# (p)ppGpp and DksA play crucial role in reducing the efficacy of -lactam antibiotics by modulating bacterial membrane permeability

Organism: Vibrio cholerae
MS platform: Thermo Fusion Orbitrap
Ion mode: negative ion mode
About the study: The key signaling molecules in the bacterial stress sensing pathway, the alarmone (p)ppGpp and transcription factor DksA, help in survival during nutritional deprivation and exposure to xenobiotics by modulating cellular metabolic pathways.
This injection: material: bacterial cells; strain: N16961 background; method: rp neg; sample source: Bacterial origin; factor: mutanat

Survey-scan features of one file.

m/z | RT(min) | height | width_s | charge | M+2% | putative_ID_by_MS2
203.0561 | 4.09 | 1.5e5 | 7 | - | - | C8H11O6-
82.9717 | 4.12 | 3.6e4 | 67 | - | - |
122.0246 | 4.15 | 6.3e4 | 28 | - | - |
160.8422 | 4.15 | 5.6e4 | 11 | - | - |
102.9566 | 4.15 | 5.5e4 | 89 | - | - |
374.0872 | 4.15 | 4.3e4 | 11 | - | - |
127.0399 | 4.18 | 1.5e5 | 7 | - | - |
560.1452 | 4.21 | 3.4e4 | 9 | 2 | - |
462.0670 | 4.24 | 2.0e5 | 9 | 1 | - | C14H18N5O11P [M-H]-
588.6561 | 4.24 | 1.1e5 | 9 | 2 | - |
93.0077 | 4.24 | 5.5e4 | 94 | - | - |
167.0349 | 4.27 | 1.4e5 | 7 | - | - |
244.0828 | 4.27 | 1.2e5 | 7 | - | - | C10H14NO6-
283.0686 | 4.30 | 1.4e5 | 5 | - | - |
595.6639 | 4.33 | 2.5e6 | 9 | 2 | - |
261.0552 | 4.33 | 3.4e5 | 7 | 1 | 4 | C9H13N2O5S-
606.6549 | 4.33 | 2.1e5 | 9 | 2 | - |
622.1195 | 4.33 | 2.0e5 | 9 | 2 | - |
617.6460 | 4.33 | 6.0e4 | 9 | 1 | - |
283.0372 | 4.33 | 4.3e4 | 7 | - | - |
633.1104 | 4.33 | 3.7e4 | 7 | - | - |
274.0934 | 4.39 | 4.1e5 | 7 | 1 | - | C11H16NO7-
260.0777 | 4.39 | 2.2e5 | 5 | - | - |
242.0671 | 4.39 | 6.7e4 | 5 | - | - |
316.1516 | 4.39 | 5.7e4 | 5 | - | - |
96.9599 | 4.39 | 5.2e4 | 21 | - | - |
115.9205 | 4.45 | 4.9e4 | 65 | - | - |
477.1728 | 4.54 | 1.5e5 | 7 | - | - |
111.0198 | 4.54 | 3.7e4 | 7 | - | - |
131.0348 | 4.57 | 4.8e4 | 9 | - | - |
806.3431 | 4.57 | 4.1e4 | 7 | - | - |
382.5506 | 4.57 | 4.1e4 | 25 | - | - |
165.0321 | 4.62 | 3.7e4 | 7 | - | - |
111.0198 | 4.65 | 4.2e4 | 23 | - | - |
646.2582 | 4.71 | 7.4e4 | 5 | - | - |
146.9385 | 4.71 | 4.8e4 | 255 | - | - |
259.1301 | 4.77 | 1.9e5 | 12 | 1 | - | C11H19N2O5-
535.0848 | 4.80 | 4.1e4 | 14 | 2 | - |
686.1421 | 4.80 | 3.6e4 | 7 | - | - |
206.9727 | 4.83 | 6.9e4 | 32 | - | - |
96.9599 | 4.83 | 4.0e4 | 7 | - | - |
472.1034 | 4.86 | 4.5e4 | 7 | - | - |
218.1035 | 4.92 | 4.1e5 | 7 | - | - |
96.9599 | 4.92 | 3.7e4 | 34 | - | - |
185.0455 | 4.95 | 1.0e6 | 7 | 1 | - | C8H9O5-
141.0556 | 4.95 | 7.1e5 | 7 | - | - |
97.0657 | 4.95 | 5.0e5 | 7 | - | - |
207.0275 | 4.95 | 3.1e5 | 7 | - | - |
187.8609 | 4.95 | 9.4e4 | 188 | - | - |
275.0151 | 4.95 | 8.7e4 | 5 | - | - |
162.8390 | 4.95 | 7.3e4 | 150 | - | - |
160.8419 | 4.95 | 6.9e4 | 89 | - | - |
292.0053 | 4.95 | 4.6e4 | 5 | - | - |
122.0246 | 5.01 | 6.1e4 | 46 | - | - |
324.0951 | 5.13 | 1.4e6 | 5 | 1 | - | C12H14N5O6-
392.0826 | 5.13 | 1.8e5 | 5 | 1 | - | C13H15N5NaO8-
387.0908 | 5.13 | 9.6e4 | 5 | - | - |
360.0719 | 5.13 | 7.0e4 | 5 | - | - | C12H15ClN5O6-
370.1006 | 5.13 | 5.0e4 | 5 | - | - | C13H16N5O8-
409.0729 | 5.13 | 3.7e4 | 5 | - | - |
717.2952 | 5.16 | 4.2e5 | 5 | 1 | 7 | C29H45N6O15-
739.2775 | 5.16 | 5.5e4 | 7 | - | - |
532.2627 | 5.16 | 3.4e4 | 5 | - | - |
149.0276 | 5.19 | 3.9e5 | 7 | - | - |
309.0843 | 5.19 | 2.6e5 | 5 | - | - | C12H13N4O6-
117.0555 | 5.27 | 1.3e5 | 7 | - | - |
728.2288 | 5.27 | 1.0e5 | 7 | 1 | - | C30H34N9O13-
145.0505 | 5.33 | 1.1e5 | 9 | 1 | - | C6H9O4-
93.0077 | 5.48 | 5.0e4 | 12 | - | - |
181.0506 | 5.51 | 7.9e4 | 5 | - | - |
206.9727 | 5.54 | 5.7e4 | 89 | - | - |
547.0638 | 5.57 | 1.4e5 | 7 | 1 | - |
547.5654 | 5.57 | 4.4e4 | 9 | - | - |
227.0198 | 5.60 | 4.1e4 | 7 | - | - |
96.9599 | 5.60 | 3.5e4 | 51 | - | - |
229.0289 | 5.66 | 9.8e4 | 9 | 1 | - |
129.0555 | 5.81 | 1.8e5 | 7 | 1 | - |
191.9462 | 5.87 | 4.7e4 | 167 | - | - |
111.0198 | 5.87 | 4.5e4 | 117 | - | - |
119.9468 | 5.90 | 7.0e4 | 159 | - | - |
93.0077 | 5.93 | 4.9e4 | 30 | - | - |
82.9717 | 5.93 | 3.5e4 | 30 | - | - |
137.0243 | 5.95 | 4.4e4 | 9 | - | - |
130.9440 | 5.95 | 3.5e4 | 117 | - | - |
221.9469 | 6.01 | 7.6e4 | 285 | - | - |
784.1504 | 6.07 | 1.1e5 | 7 | 1 | 6 |
183.0662 | 6.07 | 7.8e4 | 19 | 1 | - | C9H11O4-
344.1829 | 6.13 | 2.7e5 | 7 | 1 | - | C15H26N3O6-
101.0242 | 6.13 | 3.8e4 | 92 | - | - |
129.0556 | 6.16 | 2.2e5 | 7 | 1 | - |
165.0192 | 6.25 | 5.9e4 | 9 | 1 | - |
175.0611 | 6.31 | 6.1e4 | 7 | - | - |
130.9440 | 6.40 | 3.6e4 | 25 | - | - |
121.0293 | 6.52 | 4.5e4 | 19 | 1 | - |
455.0976 | 6.60 | 2.8e5 | 7 | 1 | - | flavin mononucleotide, C17H21N4O9P [M-H]-
93.0077 | 6.60 | 5.4e4 | 78 | - | - |
87.0086 | 6.63 | 7.1e4 | 161 | - | - |
122.0246 | 6.66 | 5.5e4 | 172 | - | - |
159.0661 | 6.72 | 4.4e4 | 7 | - | - |
130.9440 | 6.72 | 4.3e4 | 19 | - | - |
130.9440 | 7.02 | 4.2e4 | 18 | - | - |
115.9205 | 7.08 | 7.0e4 | 158 | - | - |
421.1367 | 7.16 | 6.2e4 | 7 | - | - | C18H21N4O8-
401.2407 | 7.16 | 4.4e4 | 7 | - | - |
207.0122 | 7.19 | 3.5e4 | 11 | - | - |
358.1986 | 7.22 | 3.8e5 | 9 | 1 | - | C16H28N3O6-
380.1805 | 7.22 | 4.1e4 | 9 | - | - |
131.0712 | 7.28 | 7.1e4 | 9 | 1 | - |
93.0077 | 7.40 | 5.1e4 | 178 | - | - |
130.9440 | 7.46 | 5.1e4 | 34 | - | - |
186.1135 | 7.46 | 4.8e4 | 5 | - | - |
165.0556 | 7.55 | 8.9e4 | 7 | - | - | C9H9O3-
115.9205 | 7.64 | 8.4e4 | 30 | - | - |
146.9658 | 7.67 | 1.5e6 | 335 | - | - |
173.0819 | 7.78 | 2.4e5 | 7 | 1 | - | Suberic acid, C8H14O4 [M-H]-
130.9440 | 7.81 | 6.0e4 | 14 | - | - |
514.3250 | 7.81 | 5.8e4 | 5 | - | - |
244.9855 | 7.84 | 1.0e5 | 28 | 1 | - |
171.0662 | 7.90 | 1.6e5 | 9 | - | - | C8H11O4-
180.9893 | 7.90 | 6.3e4 | 34 | - | - |
291.0075 | 8.11 | 1.1e5 | 59 | - | - |
485.2045 | 8.11 | 4.0e4 | 7 | - | - |
343.1400 | 8.14 | 1.3e5 | 9 | - | - | C16H23O8-
261.1346 | 8.14 | 5.6e4 | 11 | - | - |
137.0243 | 8.17 | 4.3e5 | 7 | - | - |
222.0021 | 8.17 | 1.5e5 | 7 | - | - |
192.9894 | 8.17 | 4.5e4 | 50 | - | - |
191.9462 | 8.20 | 6.0e4 | 204 | - | - |
231.0062 | 8.20 | 4.8e4 | 23 | - | - |
174.9560 | 8.23 | 3.1e5 | 381 | 1 | - |
212.9956 | 8.23 | 6.0e4 | 25 | - | - |
218.9862 | 8.23 | 4.2e4 | 18 | - | - |
242.9437 | 8.26 | 9.9e4 | 256 | - | - |
262.9762 | 8.35 | 5.7e4 | 11 | - | - |
305.0231 | 8.35 | 3.5e4 | 76 | - | - |
187.0975 | 8.38 | 9.2e5 | 7 | 1 | - | Azelaic acid, C9H16O4 [M-H]-
247.0012 | 8.38 | 1.4e5 | 20 | 1 | - |
209.0796 | 8.38 | 1.1e5 | 7 | - | - | C9H14NaO4-
228.9906 | 8.38 | 9.6e4 | 20 | 1 | - |
241.0106 | 8.38 | 6.1e4 | 37 | - | - |
276.9918 | 8.41 | 1.5e5 | 46 | - | - | C6H4F6NaO4-
245.0018 | 8.41 | 7.7e4 | 25 | - | - |
145.0869 | 8.41 | 5.8e4 | 9 | - | - |
224.9957 | 8.41 | 3.8e4 | 43 | - | - |
209.0043 | 8.41 | 3.7e4 | 30 | - | - |
171.1026 | 8.44 | 4.7e4 | 7 | - | - |
337.0293 | 8.44 | 4.2e4 | 55 | - | - |
121.9439 | 8.44 | 3.5e4 | 218 | - | - |
129.9756 | 8.55 | 2.6e5 | 293 | - | - |
323.0137 | 8.55 | 9.2e4 | 62 | - | - |
265.9508 | 8.55 | 5.1e4 | 240 | - | - |
308.9980 | 8.58 | 2.0e5 | 34 | 1 | - | C7H5F7NaO4-
279.0074 | 8.58 | 7.6e4 | 18 | - | - |
336.9932 | 8.58 | 3.7e4 | 57 | - | - |
306.9824 | 8.58 | 3.5e4 | 9 | - | - |
119.9468 | 8.61 | 1.0e5 | 208 | - | - |
300.9916 | 8.64 | 3.8e4 | 27 | - | - |
294.9824 | 8.67 | 2.2e5 | 11 | 1 | - |
355.0199 | 8.67 | 9.0e4 | 57 | 1 | - |
230.9862 | 8.67 | 7.5e4 | 16 | - | - |
273.0169 | 8.67 | 4.8e4 | 83 | - | - |
232.9854 | 8.67 | 4.5e4 | 11 | - | - |
223.0000 | 8.67 | 3.5e4 | 50 | - | - |
262.9923 | 8.70 | 8.7e4 | 20 | - | - |
264.9918 | 8.73 | 4.4e5 | 11 | - | - |
341.0042 | 8.73 | 1.6e5 | 46 | 1 | 11 |
353.0043 | 8.73 | 4.8e4 | 64 | - | - |
201.1132 | 8.76 | 2.1e5 | 5 | - | - |
296.9979 | 8.76 | 1.6e5 | 11 | - | - |
238.9949 | 8.76 | 5.5e4 | 20 | - | - |
351.0088 | 8.76 | 3.9e4 | 53 | - | - |
339.0089 | 8.76 | 3.7e4 | 32 | - | - |
209.0948 | 8.79 | 7.7e4 | 7 | - | - |
248.9967 | 8.79 | 5.7e4 | 14 | - | - |
378.9186 | 8.79 | 5.4e4 | 165 | - | - |
327.9875 | 8.79 | 3.9e4 | 14 | - | - |
246.9812 | 8.82 | 1.3e5 | 12 | - | - |
310.9975 | 8.82 | 6.9e4 | 14 | - | - |
368.9993 | 8.82 | 5.2e4 | 46 | - | - |
373.0105 | 8.85 | 1.5e5 | 48 | 1 | - |
358.9949 | 8.85 | 1.4e5 | 37 | 1 | - |
310.9312 | 8.85 | 6.0e4 | 176 | - | - |
312.9730 | 8.85 | 4.2e4 | 9 | - | - |
354.9837 | 8.85 | 3.5e4 | 37 | - | - |
387.0262 | 8.88 | 6.1e4 | 45 | - | - |
306.9193 | 8.88 | 5.2e4 | 142 | - | - |
326.9886 | 8.91 | 1.6e5 | 37 | - | - |
401.0056 | 8.91 | 5.0e4 | 48 | - | - |
268.9858 | 8.91 | 4.1e4 | 23 | - | - |
748.1742 | 8.94 | 1.1e5 | 7 | - | - |
238.9318 | 8.94 | 5.8e4 | 158 | - | - |
281.0028 | 8.94 | 4.4e4 | 16 | - | - |
391.0011 | 8.97 | 1.5e5 | 43 | 1 | - |
102.9566 | 8.97 | 1.1e5 | 311 | - | - |
278.9873 | 8.97 | 4.5e4 | 20 | - | - |
362.9411 | 8.97 | 3.4e4 | 100 | - | - |
423.0074 | 9.00 | 1.2e5 | 39 | - | - |
405.0167 | 9.00 | 1.0e5 | 45 | - | - |
253.1083 | 9.00 | 6.9e4 | 7 | - | - |
401.9257 | 9.00 | 4.3e4 | 147 | - | - |
418.9962 | 9.00 | 4.3e4 | 46 | - | - |
385.0105 | 9.00 | 4.1e4 | 57 | - | - |
329.0039 | 9.00 | 4.0e4 | 34 | - | - |
386.9900 | 9.00 | 4.0e4 | 48 | - | - |
197.9632 | 9.00 | 3.5e4 | 249 | - | - |
166.0509 | 9.00 | 3.4e4 | 7 | - | - |
316.9480 | 9.03 | 1.4e5 | 155 | - | - |
344.9792 | 9.03 | 7.8e4 | 14 | - | - |
245.0018 | 9.03 | 5.5e4 | 12 | - | - |
306.9984 | 9.03 | 5.4e4 | 41 | - | - |
361.0102 | 9.03 | 5.3e4 | 32 | - | - |
419.0324 | 9.03 | 3.8e4 | 45 | - | - |
104.9537 | 9.03 | 3.6e4 | 304 | - | - |
251.0927 | 9.06 | 1.9e5 | 7 | - | - |
256.9856 | 9.06 | 1.4e5 | 7 | - | - |
259.0012 | 9.06 | 9.8e4 | 11 | - | - |
262.9922 | 9.06 | 8.1e4 | 9 | - | - |
437.0230 | 9.06 | 6.9e4 | 39 | - | - |
305.0030 | 9.06 | 6.1e4 | 37 | - | - |
280.9829 | 9.06 | 6.0e4 | 11 | - | - |
320.9980 | 9.06 | 5.9e4 | 52 | - | - |
343.0042 | 9.06 | 4.5e4 | 9 | - | - |
356.9995 | 9.06 | 4.2e4 | 43 | - | - |
284.9968 | 9.06 | 3.8e4 | 52 | - | - |
389.0057 | 9.06 | 3.5e4 | 53 | - | - |
384.9355 | 9.09 | 7.8e4 | 126 | - | - |
333.9383 | 9.09 | 5.9e4 | 177 | - | - |
452.9230 | 9.09 | 5.0e4 | 121 | - | - |
403.0011 | 9.09 | 5.0e4 | 53 | - | - |
483.0085 | 9.09 | 4.5e4 | 61 | - | - |
433.0118 | 9.09 | 3.5e4 | 45 | - | - |
376.9855 | 9.12 | 9.8e4 | 30 | - | - |
300.9919 | 9.12 | 4.2e4 | 46 | - | - |
302.9874 | 9.12 | 3.7e4 | 55 | - | - |
248.9606 | 9.15 | 2.0e5 | 176 | - | - |
282.9823 | 9.15 | 1.2e5 | 11 | - | - |
180.9731 | 9.15 | 1.0e5 | 366 | - | - |
379.0008 | 9.15 | 6.3e4 | 25 | - | - |
328.9881 | 9.15 | 5.8e4 | 11 | - | - |
374.9067 | 9.15 | 3.6e4 | 94 | - | - |
455.0136 | 9.18 | 8.6e4 | 48 | - | - |
346.9945 | 9.18 | 4.8e4 | 23 | - | - |
374.9900 | 9.18 | 4.7e4 | 34 | - | - |
451.0387 | 9.18 | 4.1e4 | 45 | - | - |
332.9981 | 9.18 | 4.0e4 | 64 | - | - |
272.9969 | 9.18 | 3.4e4 | 45 | - | - |
314.9886 | 9.21 | 2.3e5 | 9 | - | - |
408.9918 | 9.21 | 9.8e4 | 37 | - | - |
360.9942 | 9.21 | 6.0e4 | 9 | - | - |
451.0023 | 9.21 | 3.9e4 | 53 | - | - |
193.0870 | 9.24 | 6.9e5 | 7 | - | - | C11H13O3-
274.9762 | 9.24 | 1.2e5 | 9 | - | - |
440.9979 | 9.24 | 1.1e5 | 37 | - | - |
487.0198 | 9.24 | 8.6e4 | 43 | - | - |
500.9991 | 9.24 | 4.3e4 | 61 | - | - |
350.9886 | 9.24 | 4.0e4 | 59 | - | - |
426.9824 | 9.24 | 3.9e4 | 41 | - | - |
515.0145 | 9.24 | 3.8e4 | 55 | - | - |
449.0229 | 9.24 | 3.5e4 | 50 | - | - |
253.1447 | 9.27 | 4.4e5 | 9 | - | - |
251.0927 | 9.27 | 2.3e5 | 7 | - | - |
207.1027 | 9.27 | 2.2e5 | 7 | - | - |
298.9934 | 9.27 | 4.1e4 | 14 | - | - |
382.9948 | 9.27 | 3.9e4 | 53 | - | - |
240.9906 | 9.27 | 3.8e4 | 55 | - | - |
473.0042 | 9.30 | 9.2e4 | 45 | - | - |
469.0291 | 9.30 | 5.9e4 | 48 | - | - |
370.9949 | 9.30 | 5.3e4 | 57 | - | - |
324.9890 | 9.30 | 4.2e4 | 32 | - | - |
334.9935 | 9.30 | 3.9e4 | 54 | - | - |
417.0168 | 9.30 | 3.5e4 | 55 | - | - |
519.0260 | 9.33 | 6.2e4 | 45 | - | - |
338.9886 | 9.33 | 5.8e4 | 41 | - | - |
458.9886 | 9.33 | 5.5e4 | 39 | - | - |
467.0136 | 9.33 | 4.6e4 | 48 | - | - |
501.0355 | 9.33 | 4.4e4 | 45 | - | - |
325.0091 | 9.33 | 4.2e4 | 29 | - | - |
318.9824 | 9.33 | 4.2e4 | 30 | - | - |
415.0011 | 9.33 | 4.0e4 | 46 | - | - |
505.0105 | 9.35 | 9.8e4 | 43 | 1 | - |
322.9936 | 9.35 | 6.8e4 | 46 | - | - |
342.9996 | 9.35 | 6.3e4 | 29 | - | - |
435.0074 | 9.35 | 5.0e4 | 52 | - | - |
394.9761 | 9.35 | 4.8e4 | 12 | - | - |
337.0092 | 9.35 | 4.6e4 | 39 | - | - |
533.0051 | 9.35 | 3.9e4 | 55 | - | - |
388.9856 | 9.35 | 3.7e4 | 52 | - | - |
432.9917 | 9.35 | 3.4e4 | 52 | - | - |
447.0073 | 9.35 | 3.4e4 | 48 | - | - |
321.2107 | 9.38 | 7.8e4 | 21 | 1 | - | C16H33O4S-
354.9998 | 9.38 | 6.5e4 | 36 | - | - |
490.9948 | 9.38 | 6.4e4 | 48 | - | - |
226.9661 | 9.38 | 5.1e4 | 188 | - | - |
396.9913 | 9.38 | 4.5e4 | 32 | - | - |
375.0059 | 9.38 | 3.6e4 | 36 | - | - |
468.9927 | 9.38 | 3.5e4 | 54 | - | - |
420.2506 | 9.44 | 1.3e7 | 7 | 1 | 3 |
374.2451 | 9.44 | 2.4e6 | 5 | 1 | - | C21H32N3O3-
410.2219 | 9.44 | 5.4e5 | 7 | - | - |
412.2190 | 9.44 | 1.6e5 | 7 | - | - |
812.4933 | 9.47 | 6.4e4 | 7 | - | - |
480.3097 | 9.50 | 5.0e4 | 20 | - | - |
293.1760 | 9.53 | 2.0e6 | 7 | 1 | - |
361.1634 | 9.53 | 2.1e5 | 7 | - | - |
309.1708 | 9.53 | 1.6e5 | 5 | - | - |
537.0167 | 9.53 | 7.1e4 | 43 | - | - |
551.0323 | 9.53 | 4.9e4 | 45 | - | - |
452.9980 | 9.53 | 4.8e4 | 52 | - | - |
485.0042 | 9.53 | 4.7e4 | 48 | - | - |
419.0123 | 9.53 | 3.7e4 | 29 | - | - |
499.0198 | 9.53 | 3.7e4 | 46 | - | - |
420.9918 | 9.53 | 3.5e4 | 57 | - | - |
146.9658 | 9.56 | 3.3e5 | 37 | - | - |
523.0011 | 9.56 | 7.9e4 | 43 | - | - |
601.0293 | 9.56 | 6.8e4 | 41 | - | - |
502.9950 | 9.56 | 3.9e4 | 48 | - | - |
392.9968 | 9.56 | 3.8e4 | 36 | - | - |
447.1345 | 9.59 | 5.4e5 | 7 | 1 | - |
394.2964 | 9.59 | 2.9e5 | 5 | - | - |
555.0073 | 9.59 | 7.1e4 | 45 | - | - |
587.0136 | 9.59 | 7.0e4 | 41 | - | - |
372.9904 | 9.59 | 7.0e4 | 27 | - | - |
360.9904 | 9.59 | 6.8e4 | 14 | - | - |
569.0229 | 9.59 | 6.5e4 | 45 | - | - |
549.0167 | 9.59 | 4.7e4 | 45 | - | - |
535.0012 | 9.59 | 4.3e4 | 37 | - | - |
597.0178 | 9.59 | 3.6e4 | 46 | - | - |
565.0115 | 9.59 | 3.5e4 | 52 | - | - |
243.1603 | 9.62 | 1.4e5 | 5 | - | - |
340.9842 | 9.62 | 6.7e4 | 32 | - | - |
540.9918 | 9.62 | 5.2e4 | 39 | - | - |
356.9793 | 9.62 | 3.9e4 | 41 | - | - |
508.9856 | 9.62 | 3.5e4 | 46 | - | - |
285.1263 | 9.65 | 2.3e5 | 5 | - | - |
615.0084 | 9.65 | 3.7e4 | 36 | - | - |
531.0260 | 9.65 | 3.6e4 | 46 | - | - |
619.0198 | 9.68 | 7.3e4 | 34 | - | - |
605.0043 | 9.68 | 6.2e4 | 32 | - | - |
651.0262 | 9.68 | 5.8e4 | 34 | - | - |
572.9980 | 9.68 | 5.3e4 | 36 | - | - |
517.0105 | 9.68 | 4.4e4 | 48 | - | - |
581.0229 | 9.68 | 4.4e4 | 36 | - | - |
583.0386 | 9.68 | 4.3e4 | 43 | - | - |
633.0356 | 9.68 | 4.2e4 | 34 | - | - |
470.9887 | 9.68 | 3.8e4 | 43 | - | - |
464.9979 | 9.68 | 3.7e4 | 54 | - | - |
583.0020 | 9.68 | 3.7e4 | 50 | - | - |
416.9966 | 9.68 | 3.6e4 | 37 | - | - |
683.0325 | 9.68 | 3.6e4 | 36 | - | - |
194.0822 | 9.71 | 1.1e6 | 5 | - | - | C10H12NO3-
323.2593 | 9.71 | 1.6e5 | 11 | 1 | - | C20H35O3-
567.0073 | 9.71 | 5.0e4 | 37 | - | - |
437.0029 | 9.71 | 4.6e4 | 27 | - | - |
637.0105 | 9.74 | 7.3e4 | 32 | - | - |
590.9888 | 9.74 | 3.8e4 | 37 | - | - |
469.0092 | 9.74 | 3.6e4 | 34 | - | - |
631.0200 | 9.74 | 3.5e4 | 39 | - | - |
291.1604 | 9.77 | 1.6e5 | 7 | - | - | C17H23O4-
669.0169 | 9.77 | 4.8e4 | 36 | - | - |
599.0137 | 9.77 | 4.3e4 | 36 | - | - |
390.9811 | 9.77 | 4.0e4 | 25 | - | - |
584.9980 | 9.77 | 3.7e4 | 39 | - | - |
655.0012 | 9.80 | 4.4e4 | 32 | - | - |
622.9949 | 9.80 | 3.9e4 | 36 | - | - |
547.0014 | 9.80 | 3.7e4 | 39 | - | - |
391.2438 | 9.83 | 7.2e4 | 9 | - | - |
617.0042 | 9.83 | 3.9e4 | 39 | - | - |
454.9937 | 9.86 | 4.1e4 | 34 | - | - |
353.2158 | 9.89 | 5.0e4 | 39 | - | - | C20H33O3S-
487.0000 | 9.89 | 3.9e4 | 32 | - | - |
266.1036 | 9.92 | 2.3e5 | 5 | - | - |
215.1653 | 9.98 | 1.3e5 | 5 | - | - | C12H23O3-
233.1548 | 10.04 | 4.6e5 | 7 | - | - |
295.1375 | 10.04 | 8.0e4 | 16 | 1 | - |
157.0117 | 10.04 | 3.5e4 | 142 | - | - |
787.4749 | 10.10 | 6.2e4 | 41 | 1 | - |
483.2730 | 10.10 | 4.2e4 | 30 | - | - |
283.1375 | 10.13 | 1.6e5 | 9 | 1 | - | C15H23O3S-
293.1796 | 10.13 | 1.0e5 | 9 | - | - | C14H29O4S-
313.2386 | 10.13 | 9.3e4 | 7 | - | - |
481.2574 | 10.16 | 9.1e4 | 45 | - | - | LPG 16:1, C22H43O9P [M-H]-
850.4833 | 10.16 | 6.6e4 | 29 | 1 | - |
782.4958 | 10.19 | 2.2e5 | 27 | 1 | 10 | C40H74NNaO10P-
645.4506 | 10.19 | 1.1e5 | 52 | 1 | 9 | PA 32:1, C35H67O8P [M-H]-
714.5083 | 10.22 | 2.7e6 | 39 | 1 | 7 |
241.1810 | 10.22 | 2.5e5 | 7 | - | - | C14H25O3-
265.1481 | 10.31 | 2.7e7 | 9 | 1 | 4 |
333.1354 | 10.31 | 5.3e5 | 9 | 1 | 4 |
350.1255 | 10.31 | 1.3e5 | 9 | 1 | - |
401.1229 | 10.31 | 7.4e4 | 9 | - | - |
307.1586 | 10.34 | 3.4e4 | 9 | - | - |
250.1450 | 10.39 | 2.2e5 | 5 | - | - |
309.1532 | 10.39 | 1.7e5 | 19 | 1 | - |
424.2471 | 10.39 | 1.6e5 | 7 | - | - |
299.2591 | 10.39 | 1.1e5 | 7 | - | - |
297.1532 | 10.42 | 1.4e7 | 11 | 1 | 5 | C16H25O3S-
365.1405 | 10.42 | 3.5e5 | 11 | 1 | 4 | C17H26NaO5S-
433.1279 | 10.42 | 5.5e4 | 12 | 1 | - |
382.1306 | 10.42 | 3.9e4 | 11 | - | - |
276.1607 | 10.45 | 4.0e5 | 5 | - | - |
